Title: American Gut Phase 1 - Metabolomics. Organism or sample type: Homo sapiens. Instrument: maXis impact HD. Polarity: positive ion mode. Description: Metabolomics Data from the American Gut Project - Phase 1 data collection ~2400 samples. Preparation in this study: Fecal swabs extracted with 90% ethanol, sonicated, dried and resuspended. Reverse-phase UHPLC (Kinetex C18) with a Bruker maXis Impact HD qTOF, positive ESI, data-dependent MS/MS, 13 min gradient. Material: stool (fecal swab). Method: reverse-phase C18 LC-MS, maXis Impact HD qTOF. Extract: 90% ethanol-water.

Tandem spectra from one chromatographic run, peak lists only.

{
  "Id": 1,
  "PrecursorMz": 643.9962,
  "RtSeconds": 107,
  "x": [139.0493, 185.0839, 187.0708, 226.8749, 233.1109, 297.0900, 315.1156, 319.0927, 321.0947, 340.9932, 351.1233, 359.1564, 382.1510, 411.1236, 414.1002, 415.2148, 429.1044, 471.4730, 484.9955, 523.5538, 527.0423, 534.5925, 542.0105, 543.2153, 602.0037, 628.2086, 630.9966, 639.0964],
  "h": [59, 65, 57, 62, 70, 84, 57, 100, 57, 86, 70, 92, 81, 70, 70, 57, 73, 59, 65, 97, 73, 73, 65, 59, 65, 73, 73, 68]
}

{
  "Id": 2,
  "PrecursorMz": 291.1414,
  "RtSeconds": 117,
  "x": [87.0432, 120.0793, 137.9016, 138.0201, 139.0430, 144.1011, 151.1464, 159.0257, 188.0271, 199.0475, 206.0441, 212.0627, 218.0782, 219.0875, 221.0049, 221.0687, 227.1983, 244.1514, 246.1151, 251.7580, 259.1128, 263.0575, 272.1485, 273.1109, 274.0713, 286.9857, 289.0965, 291.1404],
  "h": [4, 9, 5, 6, 5, 6, 5, 7, 5, 7, 4, 5, 6, 6, 7, 5, 5, 7, 5, 5, 48, 5, 5, 4, 5, 6, 6, 100]
}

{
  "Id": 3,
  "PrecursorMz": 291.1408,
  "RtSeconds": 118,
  "x": [85.0822, 137.0615, 138.0539, 174.8663, 175.9583, 181.0593, 189.0534, 189.0931, 199.1230, 200.0886, 204.0891, 206.1208, 208.0993, 215.0889, 219.1424, 220.0905, 225.0681, 227.0730, 230.9863, 231.1297, 257.0912, 259.1151, 260.1163, 274.8513, 284.9345, 289.0837, 289.1227, 291.1383],
  "h": [5, 9, 6, 7, 7, 7, 11, 7, 6, 8, 8, 6, 6, 9, 5, 10, 7, 8, 7, 8, 8, 42, 16, 5, 7, 6, 6, 100]
}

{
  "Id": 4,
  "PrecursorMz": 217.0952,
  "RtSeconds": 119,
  "x": [87.0456, 103.9665, 105.0683, 129.0621, 136.0839, 138.0709, 141.0520, 144.0412, 144.0788, 145.0836, 146.1389, 163.0378, 164.0683, 165.0069, 167.0424, 171.0923, 175.9732, 180.1030, 185.0447, 186.1169, 192.1253, 193.0614, 193.9501, 199.0949],
  "h": [5, 7, 6, 4, 7, 6, 4, 6, 100, 12, 4, 5, 4, 6, 6, 9, 7, 7, 3, 6, 6, 4, 6, 5]
}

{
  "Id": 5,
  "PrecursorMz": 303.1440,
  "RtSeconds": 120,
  "x": [86.0955, 111.1135, 139.0398, 156.0755, 158.1193, 173.0355, 181.1247, 192.0435, 199.1907, 200.0956, 200.1718, 201.0633, 203.9332, 204.0975, 213.0631, 215.0006, 224.1238, 227.1749, 231.0606, 239.2323, 240.1178, 264.0895, 265.0667, 266.0642, 268.1191, 284.1495, 285.1023, 301.1249],
  "h": [51, 53, 51, 65, 78, 73, 84, 67, 65, 78, 100, 84, 57, 65, 53, 53, 59, 67, 61, 69, 61, 51, 84, 61, 53, 82, 65, 73]
}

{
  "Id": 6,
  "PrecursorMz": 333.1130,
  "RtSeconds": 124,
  "x": [84.0802, 86.0957, 110.0714, 132.1072, 137.0179, 140.0690, 164.1133, 199.1793, 201.0976, 215.0470, 221.0274, 231.0843, 233.1455, 235.1067, 236.1264, 244.1068, 245.1324, 253.0752, 261.1241, 261.2956, 269.1132, 275.1144, 277.0965, 311.0229, 311.1163, 317.1349, 331.1887, 333.1172],
  "h": [4, 5, 6, 6, 5, 5, 4, 5, 4, 6, 4, 4, 6, 4, 4, 5, 6, 5, 4, 5, 4, 5, 4, 5, 5, 5, 6, 100]
}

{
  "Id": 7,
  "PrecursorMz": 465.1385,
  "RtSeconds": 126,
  "x": [85.0278, 131.0079, 195.0589, 204.1160, 207.0517, 208.0462, 219.1336, 226.0115, 261.1126, 269.1118, 281.0707, 282.0986, 290.0870, 300.0350, 308.1704, 316.0734, 325.0862, 344.2160, 347.1270, 351.1504, 369.0764, 412.7010, 416.9240, 428.1929, 446.1178, 462.2414, 463.2601, 465.1325],
  "h": [8, 6, 13, 8, 7, 8, 7, 7, 12, 8, 6, 9, 8, 7, 8, 8, 8, 6, 13, 10, 7, 8, 8, 7, 9, 21, 8, 100]
}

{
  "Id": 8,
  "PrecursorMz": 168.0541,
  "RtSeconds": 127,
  "x": [84.9588, 102.9677, 104.0304, 108.9414, 112.0148, 115.0048, 117.0353, 120.9794, 123.0883, 126.0419, 134.0192, 135.0471, 139.0533, 146.0431, 148.0558, 150.0519, 155.0457, 159.0303, 168.0539],
  "h": [4, 4, 4, 3, 5, 4, 6, 3, 4, 5, 4, 10, 8, 4, 9, 6, 6, 5, 100]
}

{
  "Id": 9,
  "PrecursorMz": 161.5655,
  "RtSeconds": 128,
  "x": [100.9888, 115.0524, 126.0466, 135.0479, 139.0506, 139.0908, 139.9805, 140.0517, 145.0125, 148.0551, 149.0653],
  "h": [6, 7, 16, 27, 100, 8, 5, 10, 12, 25, 8]
}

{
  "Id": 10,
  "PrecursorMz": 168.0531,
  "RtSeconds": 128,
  "x": [84.9590, 100.9910, 113.0350, 117.0366, 119.0006, 125.9848, 126.0423, 126.9713, 127.0140, 139.0498, 146.0392, 163.0274, 168.0533],
  "h": [6, 4, 2, 4, 4, 7, 14, 3, 4, 7, 3, 2, 100]
}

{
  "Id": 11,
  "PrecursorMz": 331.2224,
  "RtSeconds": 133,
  "x": [86.0947, 87.0431, 149.0689, 161.0717, 164.0929, 165.0657, 176.0947, 186.1485, 187.0860, 189.1036, 193.0610, 195.0785, 205.0960, 207.0747, 211.0684, 226.0924, 233.0907, 235.1077, 253.1172, 265.1185, 279.0965, 280.0985, 283.1245, 284.1345, 299.1232, 311.1243, 329.1344, 331.2213],
  "h": [5, 6, 6, 7, 4, 10, 10, 11, 4, 6, 5, 4, 6, 8, 8, 7, 12, 7, 10, 10, 82, 23, 10, 4, 7, 5, 100, 26]
}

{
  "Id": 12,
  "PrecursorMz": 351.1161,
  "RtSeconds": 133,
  "x": [84.0821, 86.0938, 97.0291, 109.0914, 110.0677, 123.0409, 148.0834, 163.0737, 177.0752, 187.1258, 210.0355, 215.1357, 219.9922, 224.0869, 230.1212, 275.1050, 286.1219, 305.0270, 307.1714, 307.6639, 311.1295, 325.9990, 331.1381, 332.1226, 349.0818, 349.1432, 349.1870, 351.1171],
  "h": [8, 9, 8, 6, 6, 7, 8, 7, 8, 8, 7, 7, 8, 7, 7, 15, 10, 7, 7, 8, 7, 10, 12, 7, 10, 15, 20, 100]
}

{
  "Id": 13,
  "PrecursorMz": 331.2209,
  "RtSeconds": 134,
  "x": [122.0597, 137.0700, 149.0704, 161.0700, 165.0653, 175.0876, 176.0938, 186.1476, 187.0856, 189.1020, 196.0847, 205.0949, 207.0759, 211.0715, 226.0958, 233.0903, 235.1064, 251.1021, 253.1169, 265.1169, 279.0969, 280.1007, 281.1071, 283.1282, 299.1215, 311.1241, 329.1338, 331.2213],
  "h": [3, 3, 4, 7, 5, 4, 8, 6, 6, 4, 3, 5, 7, 11, 5, 14, 5, 4, 9, 4, 76, 14, 4, 8, 11, 7, 100, 14]
}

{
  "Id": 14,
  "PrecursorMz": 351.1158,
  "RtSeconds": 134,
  "x": [129.1021, 185.1059, 205.0982, 218.1036, 221.0930, 228.0713, 229.0517, 233.0927, 238.9509, 249.0906, 271.0968, 275.1352, 281.0066, 289.1122, 291.1226, 294.0507, 316.1508, 324.0652, 325.6623, 328.9991, 331.1328, 332.1438, 333.1302, 340.1149, 342.6634, 349.1272, 349.1833, 351.1134],
  "h": [6, 6, 10, 11, 6, 7, 9, 10, 10, 12, 7, 7, 10, 6, 7, 7, 8, 7, 6, 6, 12, 7, 10, 8, 6, 8, 10, 100]
}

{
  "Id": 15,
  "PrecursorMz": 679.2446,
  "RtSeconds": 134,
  "x": [121.0534, 166.0795, 173.1281, 192.0289, 199.0510, 204.0808, 205.0960, 208.0423, 212.2549, 213.0941, 252.0816, 279.0941, 308.2083, 319.1318, 327.1135, 329.1388, 350.1371, 351.0580, 351.1127, 352.1117, 449.1510, 473.1741, 483.3761, 508.2452, 521.2214, 636.0905, 676.2411, 677.2057],
  "h": [8, 6, 7, 6, 7, 5, 6, 6, 6, 5, 5, 9, 9, 6, 6, 6, 6, 6, 100, 19, 6, 6, 8, 5, 5, 5, 7, 6]
}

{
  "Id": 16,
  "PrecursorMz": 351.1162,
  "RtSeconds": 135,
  "x": [85.0665, 86.0837, 129.0666, 130.0684, 143.0021, 153.0352, 163.1195, 170.0695, 183.0942, 192.0750, 194.0903, 198.1029, 205.1167, 232.0595, 237.0051, 238.0511, 244.1469, 261.1397, 289.1139, 294.2134, 300.0808, 316.1296, 330.0226, 337.3626, 349.1429, 349.1824, 349.2182, 351.1169],
  "h": [8, 8, 8, 8, 10, 8, 10, 8, 10, 9, 10, 9, 10, 8, 8, 9, 8, 10, 8, 8, 12, 13, 9, 8, 24, 35, 15, 100]
}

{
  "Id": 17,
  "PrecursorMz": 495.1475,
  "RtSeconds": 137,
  "x": [86.0945, 105.0794, 150.0564, 165.0313, 180.1008, 188.0749, 211.1420, 215.1409, 219.1302, 228.0961, 242.1054, 278.0466, 282.9472, 319.1232, 322.1377, 323.0932, 326.0800, 337.1486, 352.0507, 374.2325, 375.2011, 379.1415, 398.4130, 415.1873, 424.0832, 474.1971, 477.1890, 495.1538],
  "h": [9, 10, 9, 8, 10, 8, 9, 10, 8, 8, 9, 9, 13, 9, 15, 9, 9, 12, 8, 23, 20, 9, 14, 9, 8, 9, 9, 100]
}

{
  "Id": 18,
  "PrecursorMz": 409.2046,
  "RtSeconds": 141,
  "x": [101.0694, 135.0897, 136.0771, 142.9364, 152.9748, 200.1377, 200.1643, 201.1179, 205.0379, 230.1360, 233.0734, 234.1323, 263.0581, 263.1410, 275.1229, 277.1003, 321.1213, 321.1783, 346.9925, 365.1488, 389.1673, 389.7011, 391.1936, 392.1968, 393.2017, 401.1683, 407.1753, 409.2029],
  "h": [2, 2, 2, 2, 2, 3, 3, 4, 2, 3, 3, 3, 3, 3, 3, 4, 2, 3, 2, 11, 3, 2, 25, 4, 3, 2, 5, 100]
}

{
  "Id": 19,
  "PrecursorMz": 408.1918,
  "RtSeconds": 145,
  "x": [89.0610, 106.0462, 115.1133, 123.0446, 125.0478, 136.0745, 137.0607, 188.1458, 200.0538, 212.0817, 229.1634, 231.0883, 233.0836, 275.1139, 305.1584, 313.0207, 319.1383, 320.0680, 335.1497, 361.1564, 363.1527, 363.2143, 364.1564, 377.1625, 391.1002, 406.1519, 406.3507, 408.1936],
  "h": [3, 3, 3, 3, 3, 5, 3, 4, 4, 4, 3, 4, 3, 7, 8, 3, 8, 3, 3, 4, 13, 3, 4, 3, 4, 8, 3, 100]
}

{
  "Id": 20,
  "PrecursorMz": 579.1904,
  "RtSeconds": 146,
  "x": [120.0765, 156.0093, 176.1489, 194.0952, 208.0286, 219.0669, 227.0336, 247.1404, 271.0339, 284.0939, 293.0145, 294.0170, 294.2267, 309.1649, 310.1739, 311.0230, 311.1711, 333.1997, 335.1346, 375.0706, 399.1545, 467.1898, 470.3611, 487.0439, 560.2254, 576.3036, 577.1885, 577.2476],
  "h": [9, 16, 13, 9, 10, 9, 12, 13, 18, 12, 100, 13, 11, 25, 13, 15, 10, 14, 10, 10, 11, 11, 11, 13, 15, 15, 10, 11]
}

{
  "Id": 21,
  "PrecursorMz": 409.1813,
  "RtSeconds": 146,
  "x": [407.1876, 409.1825],
  "h": [90, 100]
}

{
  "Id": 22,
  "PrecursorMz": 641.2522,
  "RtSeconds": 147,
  "x": [89.0589, 133.0851, 156.0114, 177.1098, 271.0298, 371.2268, 372.2296, 373.2339],
  "h": [17, 24, 14, 10, 12, 100, 15, 5]
}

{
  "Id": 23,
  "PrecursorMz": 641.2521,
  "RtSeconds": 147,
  "x": [89.0589, 133.0847, 156.0102, 177.1097, 271.0311, 371.2265, 372.2313, 373.2354],
  "h": [14, 18, 11, 8, 10, 100, 16, 3]
}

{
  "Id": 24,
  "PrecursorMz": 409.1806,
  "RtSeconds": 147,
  "x": [349.1833, 407.1886, 409.1833],
  "h": [8, 100, 40]
}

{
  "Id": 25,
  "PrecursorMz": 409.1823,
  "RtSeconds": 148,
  "x": [349.1830, 407.1881, 409.1853],
  "h": [9, 100, 16]
}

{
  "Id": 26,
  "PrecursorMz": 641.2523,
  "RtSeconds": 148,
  "x": [89.0595, 133.0852, 156.0113, 177.1111, 271.0314, 371.2275, 372.2304],
  "h": [11, 17, 10, 9, 13, 100, 14]
}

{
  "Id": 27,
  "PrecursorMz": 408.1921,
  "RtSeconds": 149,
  "x": [349.1817, 350.1864, 408.1922],
  "h": [49, 5, 100]
}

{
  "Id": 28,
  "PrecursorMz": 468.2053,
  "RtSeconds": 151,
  "x": [149.0595, 163.0710, 171.0736, 173.1293, 175.1107, 229.1339, 231.0887, 253.1575, 255.1439, 265.1599, 277.1000, 283.0697, 293.1540, 304.1849, 311.1650, 339.1847, 342.1860, 347.1844, 424.2050, 432.1849, 448.7081, 449.1956, 450.1976, 451.2011, 465.1895, 466.1638, 466.2470, 468.2083],
  "h": [5, 6, 6, 5, 7, 5, 6, 6, 6, 5, 7, 6, 6, 5, 12, 9, 6, 10, 6, 8, 7, 5, 11, 7, 8, 5, 6, 100]
}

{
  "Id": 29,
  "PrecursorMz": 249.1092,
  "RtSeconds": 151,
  "x": [83.9287, 106.0288, 110.0694, 120.0831, 123.0816, 124.0418, 128.0694, 130.0454, 130.0813, 131.0626, 138.0416, 139.0768, 162.0446, 163.9556, 165.0537, 177.0575, 185.0549, 189.0784, 191.0297, 202.0941, 219.0127, 220.1091, 222.1074, 224.9640, 232.1050, 238.0328, 249.1105],
  "h": [4, 19, 6, 8, 7, 9, 9, 4, 5, 5, 9, 7, 5, 5, 5, 7, 11, 7, 6, 5, 5, 6, 6, 6, 6, 8, 100]
}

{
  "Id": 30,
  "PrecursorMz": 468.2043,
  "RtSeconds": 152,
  "x": [114.1003, 136.0766, 153.0627, 175.0341, 187.1038, 193.1000, 197.0680, 206.0806, 206.1949, 245.0901, 245.1142, 247.1291, 249.1081, 250.1523, 253.1586, 303.0963, 311.1633, 332.1383, 347.1893, 391.1914, 406.3132, 432.1886, 449.1961, 450.1938, 465.2012, 466.1376, 466.2150, 468.2063],
  "h": [8, 7, 7, 7, 10, 12, 10, 7, 7, 7, 9, 7, 7, 7, 7, 10, 16, 11, 8, 8, 7, 7, 8, 16, 14, 8, 11, 100]
}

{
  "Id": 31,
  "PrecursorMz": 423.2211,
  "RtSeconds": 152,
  "x": [102.0399, 120.0803, 127.0299, 130.0916, 143.0718, 176.1463, 178.0876, 179.0780, 196.0903, 199.1085, 201.0995, 214.1388, 238.1176, 247.0849, 268.1225, 333.7926, 347.1094, 363.1624, 365.1284, 368.9286, 378.1067, 384.1259, 391.1847, 404.1856, 407.0972, 412.1856, 421.1692, 423.2200],
  "h": [5, 3, 4, 3, 5, 4, 3, 5, 3, 4, 4, 4, 4, 4, 4, 6, 6, 7, 4, 5, 5, 5, 7, 6, 4, 4, 40, 100]
}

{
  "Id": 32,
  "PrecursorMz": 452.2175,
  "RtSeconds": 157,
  "x": [345.1513, 393.2080, 394.2127, 452.2179],
  "h": [3, 46, 6, 100]
}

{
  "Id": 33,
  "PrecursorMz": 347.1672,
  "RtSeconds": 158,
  "x": [86.0945, 101.0583, 119.0829, 121.0254, 147.0762, 151.0748, 153.0672, 167.0544, 168.1351, 174.0619, 176.0627, 176.0996, 186.1488, 187.1436, 194.0032, 196.1373, 213.0644, 215.1302, 217.1027, 241.0284, 283.1490, 286.0803, 321.1360, 336.1042, 338.1548, 345.1491, 345.2366, 347.1658],
  "h": [6, 6, 5, 4, 4, 4, 4, 4, 12, 4, 4, 4, 53, 18, 4, 4, 4, 4, 5, 4, 4, 4, 4, 4, 5, 18, 45, 100]
}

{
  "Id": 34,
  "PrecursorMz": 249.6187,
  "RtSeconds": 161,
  "x": [139.0506, 145.0173, 161.0653, 163.0279, 174.0738, 181.0384, 183.0774, 189.0420, 196.0825, 205.0915, 207.0537, 225.0682, 227.1040, 231.0517, 233.0700],
  "h": [12, 14, 43, 32, 24, 11, 36, 16, 11, 36, 49, 6, 100, 5, 32]
}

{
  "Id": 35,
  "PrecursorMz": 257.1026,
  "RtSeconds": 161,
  "x": [89.0594, 138.0308, 141.0295, 146.0424, 147.0388, 149.0147, 159.0502, 160.0451, 160.9856, 161.0610, 171.0674, 174.0714, 178.0015, 178.9970, 182.0563, 183.0719, 203.0010, 203.0757, 204.0726, 205.0876, 207.0120, 210.0576, 221.0135, 235.0920, 240.1915, 249.0373, 251.0880, 257.1035],
  "h": [16, 13, 7, 6, 37, 6, 7, 34, 6, 6, 6, 22, 6, 13, 15, 17, 11, 6, 12, 15, 11, 7, 8, 16, 6, 14, 11, 100]
}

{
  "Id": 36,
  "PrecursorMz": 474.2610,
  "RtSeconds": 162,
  "x": [89.0591, 103.0384, 133.0851, 177.1112, 221.1382, 415.2540, 459.2797, 460.2831],
  "h": [36, 4, 38, 20, 6, 3, 100, 15]
}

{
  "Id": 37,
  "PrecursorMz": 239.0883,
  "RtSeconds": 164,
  "x": [84.0798, 119.0534, 131.0703, 140.0475, 145.0627, 164.0719, 169.0173, 174.9726, 178.0496, 185.8674, 195.1085, 239.0881],
  "h": [7, 13, 11, 11, 8, 5, 5, 7, 8, 7, 7, 100]
}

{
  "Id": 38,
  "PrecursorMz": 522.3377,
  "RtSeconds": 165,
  "x": [87.0434, 89.0593, 133.0854, 134.0883, 177.1113, 221.1372, 265.1632, 503.3059, 504.3096, 505.3119, 520.3326, 522.3368],
  "h": [4, 51, 51, 3, 23, 6, 4, 100, 21, 5, 94, 4]
}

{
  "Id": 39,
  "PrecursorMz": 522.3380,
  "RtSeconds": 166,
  "x": [89.0590, 133.0852, 177.1113, 221.1369, 265.1633, 271.1307, 309.1886, 459.2807, 503.3061, 504.3092, 505.3122, 520.3324, 522.3362],
  "h": [38, 44, 21, 8, 3, 3, 3, 3, 100, 21, 5, 95, 5]
}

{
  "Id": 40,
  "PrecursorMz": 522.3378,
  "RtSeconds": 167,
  "x": [89.0592, 133.0852, 177.1112, 221.1375, 265.1634, 309.1909, 503.3062, 504.3101, 505.3108, 520.3329, 522.3387],
  "h": [40, 43, 20, 7, 4, 3, 100, 21, 5, 92, 5]
}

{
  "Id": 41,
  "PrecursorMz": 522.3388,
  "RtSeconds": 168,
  "x": [89.0591, 133.0853, 134.0886, 177.1114, 221.1379, 265.1634, 309.1915, 503.3058, 504.3098, 505.3098, 520.3322, 522.3401],
  "h": [38, 45, 3, 21, 6, 4, 3, 100, 21, 6, 94, 5]
}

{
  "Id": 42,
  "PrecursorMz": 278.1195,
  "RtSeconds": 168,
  "x": [113.0313, 130.0445, 147.0376, 152.9852, 160.0433, 161.0629, 166.0750, 174.0722, 182.0571, 183.0623, 184.1168, 186.0816, 196.0886, 204.0793, 205.0854, 207.0567, 211.0500, 216.0184, 227.1098, 231.0728, 243.0608, 249.0428, 251.0849, 251.1442, 263.7842, 266.0970, 269.1173, 278.1191],
  "h": [11, 10, 14, 9, 14, 11, 10, 24, 24, 13, 9, 11, 12, 10, 9, 9, 14, 9, 12, 10, 10, 11, 11, 11, 10, 10, 11, 100]
}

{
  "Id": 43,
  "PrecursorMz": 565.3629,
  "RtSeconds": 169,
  "x": [87.0430, 89.0591, 133.0852, 134.0899, 177.1104, 221.1370, 265.1617, 309.1863, 353.2172, 547.3329, 548.3362, 549.3395, 565.3606],
  "h": [4, 34, 40, 3, 18, 4, 3, 3, 3, 100, 25, 7, 44]
}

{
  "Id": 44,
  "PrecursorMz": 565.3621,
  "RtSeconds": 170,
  "x": [87.0434, 89.0592, 133.0851, 177.1112, 221.1369, 265.1639, 547.3328, 548.3358, 549.3372, 565.3621],
  "h": [4, 36, 39, 19, 7, 5, 100, 26, 6, 44]
}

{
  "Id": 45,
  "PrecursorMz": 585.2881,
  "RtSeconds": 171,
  "x": [583.2948, 585.2892],
  "h": [60, 100]
}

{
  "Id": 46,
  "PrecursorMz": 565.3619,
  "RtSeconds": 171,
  "x": [87.0433, 89.0592, 133.0853, 177.1112, 221.1370, 265.1622, 293.1428, 309.1898, 547.3321, 548.3351, 549.3391, 565.3612],
  "h": [3, 37, 41, 21, 7, 4, 3, 3, 100, 27, 5, 45]
}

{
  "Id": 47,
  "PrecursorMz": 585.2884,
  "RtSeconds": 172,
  "x": [525.2892, 583.2939, 585.2888],
  "h": [9, 100, 23]
}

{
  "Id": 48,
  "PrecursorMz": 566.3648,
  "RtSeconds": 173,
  "x": [89.0591, 133.0853, 177.1104, 221.1363, 547.3329, 548.3341, 549.3351, 564.3586, 566.3665],
  "h": [25, 27, 11, 4, 65, 15, 3, 100, 6]
}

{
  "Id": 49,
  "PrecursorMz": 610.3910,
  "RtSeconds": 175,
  "x": [89.0592, 133.0853, 177.1118, 591.3593, 592.3628, 608.3859, 610.3918],
  "h": [26, 28, 11, 43, 11, 100, 6]
}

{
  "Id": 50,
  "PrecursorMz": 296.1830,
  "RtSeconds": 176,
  "x": [80.0542, 87.0415, 89.0588, 90.0618, 102.0668, 107.0703, 111.0709, 124.0803, 133.0848, 134.0876, 146.0941, 155.0995, 164.1057, 175.0947, 177.1106, 178.1152, 199.1241, 221.1370],
  "h": [19, 6, 100, 4, 23, 4, 4, 29, 67, 5, 12, 17, 3, 3, 31, 5, 3, 6]
}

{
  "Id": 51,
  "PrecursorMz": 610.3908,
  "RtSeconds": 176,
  "x": [89.0593, 133.0852, 177.1113, 221.1371, 591.3588, 592.3610, 608.3852, 610.3892],
  "h": [25, 26, 11, 4, 44, 12, 100, 6]
}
